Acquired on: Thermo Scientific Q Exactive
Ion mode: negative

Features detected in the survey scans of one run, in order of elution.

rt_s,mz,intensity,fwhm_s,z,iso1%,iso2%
552,215.129,7.4e4,17,-,-,-
552,339.200,7.1e4,11,-,-,-
552,99.045,6.4e4,17,-,-,-
552,227.075,3.9e4,11,-,-,-
552,250.112,3.8e4,15,-,-,-
554,332.145,2.6e5,34,-,-,-
554,318.055,9.7e4,17,-,-,-
554,95.025,7.6e4,27,-,-,-
554,342.016,6.6e4,11,-,-,-
554,221.093,6.6e4,10,-,-,-
554,163.040,6.3e4,18,-,-,-
554,95.976,4.3e4,44,-,-,-
555,130.061,7.7e4,8,-,-,-
555,95.010,3.9e4,21,-,-,-
556,158.127,6.0e4,30,-,-,-
556,130.053,5.1e4,18,-,-,-
556,130.119,4.9e4,14,-,-,-
556,156.965,4.6e4,24,-,-,-
556,175.996,3.8e4,16,-,-,-
558,130.110,7.1e4,9,-,-,-
558,165.019,5.5e4,23,-,-,-
558,222.937,4.9e4,57,-,-,-
558,128.045,3.9e4,18,-,-,-
559,114.936,5.5e4,58,-,-,-
561,246.898,6.3e4,18,-,-,-
561,213.015,4.3e4,17,-,-,-
561,172.142,3.6e4,17,-,-,-
562,159.015,4.0e4,18,-,-,-
563,294.904,6.3e4,14,-,-,-
563,204.913,6.1e4,18,-,-,-
563,101.981,5.1e4,20,-,-,-
563,262.929,3.6e4,18,-,-,-
565,228.932,1.8e5,21,-,-,-
565,157.098,1.2e5,13,-,-,-
565,136.892,1.1e5,25,-,-,-
565,123.989,9.7e4,20,-,-,-
565,180.926,8.9e4,23,-,-,-
565,135.894,4.5e4,14,-,-,-
565,268.924,4.0e4,13,-,-,-
565,197.020,3.9e4,151,-,-,-
565,352.946,3.7e4,13,-,-,-
565,206.950,3.7e4,21,-,-,-
565,299.006,3.7e4,20,-,-,-
566,140.964,1.5e5,21,-,-,-
566,310.935,4.8e4,13,-,-,-
566,334.896,4.5e4,14,-,-,-
566,286.891,3.6e4,16,-,-,-
568,134.895,3.3e5,18,-,-,-
568,204.971,2.4e5,25,-,-,-
568,244.906,4.7e4,21,-,-,-
568,118.030,4.6e4,24,-,-,-
569,181.009,3.6e5,98,-,-,-
569,126.905,3.5e5,6,-,-,-
569,162.960,2.6e5,74,-,-,-
569,188.939,1.5e5,23,-,-,-
569,246.981,1.4e5,74,-,-,-
569,270.943,1.3e5,68,-,-,-
569,286.974,7.0e4,20,-,-,-
571,141.070,1.5e5,13,-,-,-
571,219.078,9.0e4,16,-,-,-
571,174.056,6.1e4,13,-,-,-
572,158.939,8.5e4,8,-,-,-
572,190.051,6.0e4,25,-,-,-
572,155.071,5.2e4,72,-,-,-
572,89.051,5.1e4,38,-,-,-
572,158.989,4.2e4,30,-,-,-
572,121.944,3.6e4,21,-,-,-
573,235.072,9.7e4,22,-,-,-
573,118.970,6.3e4,28,-,-,-
573,297.153,5.1e4,14,-,-,-
573,267.091,4.4e4,14,-,-,-
573,382.009,3.7e4,17,-,-,-
575,276.044,1.9e5,13,-,-,-
575,272.099,1.9e5,21,-,-,-
575,241.217,1.7e5,25,-,-,-
575,307.053,8.1e4,7,-,-,-
575,227.075,4.6e4,7,-,-,-
575,211.992,4.4e4,14,-,-,-
576,252.083,2.2e5,14,-,-,-
576,417.322,1.3e5,79,-,-,-
576,317.102,1.3e5,11,-,-,-
576,121.014,1.1e5,11,-,-,-
576,318.055,1.0e5,14,-,-,-
576,120.017,1.0e5,25,-,-,-
576,359.150,1.0e5,11,-,-,-
576,190.043,8.7e4,11,-,-,-
576,265.148,8.5e4,17,-,-,-
576,134.973,6.5e4,10,-,-,-
576,142.051,6.2e4,92,-,-,-
576,145.087,5.1e4,47,-,-,-
576,254.221,4.7e4,7,-,-,-
576,190.108,4.2e4,10,-,-,-
578,288.077,3.7e5,18,1,13,-
578,377.123,3.4e5,11,1,13,44
578,125.900,2.5e5,35,-,-,-
578,214.070,2.5e5,17,-,-,-
578,308.045,2.0e5,15,-,-,-
578,268.122,1.9e5,11,-,-,-
578,204.055,1.5e5,20,-,-,-
578,246.028,1.4e5,13,-,-,-
